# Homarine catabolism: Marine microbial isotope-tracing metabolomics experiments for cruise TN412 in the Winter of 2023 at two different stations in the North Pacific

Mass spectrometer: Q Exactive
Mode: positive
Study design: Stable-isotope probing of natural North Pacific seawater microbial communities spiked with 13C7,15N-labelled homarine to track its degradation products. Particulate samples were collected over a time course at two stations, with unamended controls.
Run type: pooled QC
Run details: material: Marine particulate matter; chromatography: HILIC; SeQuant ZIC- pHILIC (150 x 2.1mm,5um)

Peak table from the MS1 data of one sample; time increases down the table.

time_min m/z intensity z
11.54 246.110 9.9e4 -
11.54 95.050 6.5e4 -
11.54 187.984 5.4e4 -
11.54 400.244 3.2e4 -
11.55 216.123 5.4e4 -
11.55 144.102 5.3e4 -
11.55 199.169 3.1e4 -
11.57 340.036 1.2e5 -
11.57 230.079 8.7e4 -
11.57 189.018 7.9e4 -
11.57 272.126 4.8e4 -
11.57 245.969 3.7e4 -
11.57 97.017 3.0e4 -
11.58 242.115 2.2e5 -
11.58 332.076 1.9e5 -
11.58 218.139 1.7e5 -
11.58 194.078 1.0e5 -
11.58 148.004 9.7e4 -
11.58 133.074 9.5e4 -
11.58 73.065 6.8e4 -
11.58 213.093 3.6e4 -
11.58 207.029 3.5e4 -
11.60 169.986 1.1e5 -
11.60 91.055 1.1e5 -
11.60 192.009 4.9e4 -
11.60 186.983 4.8e4 -
11.60 157.080 4.7e4 -
11.60 287.001 4.3e4 -
11.60 227.976 4.0e4 -
11.60 166.071 3.2e4 -
11.61 239.139 2.7e5 -
11.61 165.071 1.1e5 -
11.61 280.139 5.1e4 -
11.61 229.010 4.8e4 -
11.61 198.185 4.1e4 -
11.61 293.948 3.0e4 -
11.61 282.030 3.0e4 -
11.63 483.061 2.0e5 1
11.63 321.106 2.0e5 -
11.63 230.044 1.2e5 -
11.63 125.000 7.6e4 -
11.63 184.046 5.5e4 -
11.63 250.051 4.9e4 -
11.63 130.159 4.9e4 -
11.63 112.175 4.1e4 -
11.63 258.329 4.1e4 -
11.63 205.082 4.1e4 -
11.63 221.018 3.9e4 -
11.63 362.084 3.6e4 -
11.64 336.088 2.4e5 -
11.64 259.107 1.9e5 -
11.64 261.120 1.8e5 -
11.64 184.073 1.5e5 -
11.64 94.546 9.1e4 -
11.64 320.072 8.9e4 -
11.64 165.051 6.7e4 -
11.64 131.118 5.0e4 -
11.64 112.051 4.6e4 -
11.64 162.076 4.2e4 -
11.64 131.034 3.1e4 -
11.66 130.047 2.8e5 -
11.66 244.079 6.8e4 -
11.66 354.099 4.8e4 -
11.67 382.130 6.3e4 -
11.67 324.077 3.4e4 -
11.69 159.076 9.9e4 -
11.69 126.042 7.2e4 -
11.69 134.081 6.0e4 -
11.69 198.124 5.8e4 -
11.69 143.019 5.3e4 -
11.69 353.936 4.1e4 -
11.69 270.148 4.0e4 -
11.71 354.051 5.7e4 -
11.72 148.043 1.6e5 -
11.72 269.035 9.3e4 -
11.72 91.030 5.1e4 -
11.74 363.140 7.5e4 -
11.74 316.189 3.6e4 -
11.75 60.045 1.0e5 -
11.75 294.952 4.9e4 -
11.75 317.193 3.6e4 -
11.75 180.052 3.5e4 -
11.78 60.058 5.9e4 -
11.80 88.076 3.1e5 -
11.80 113.071 2.8e5 -
11.80 85.077 2.8e5 -
11.80 122.072 2.8e5 -
11.80 84.056 2.8e5 -
11.80 126.066 2.7e5 -
11.80 64.017 2.7e5 -
11.80 99.056 2.5e5 -
11.80 89.072 2.5e5 -
11.80 60.065 2.3e5 -
11.80 131.082 2.1e5 -
11.80 128.082 2.1e5 -
11.80 114.067 2.0e5 -
11.80 103.087 1.9e5 -
11.80 129.066 1.9e5 -
11.80 127.087 1.7e5 -
11.80 125.082 1.7e5 -
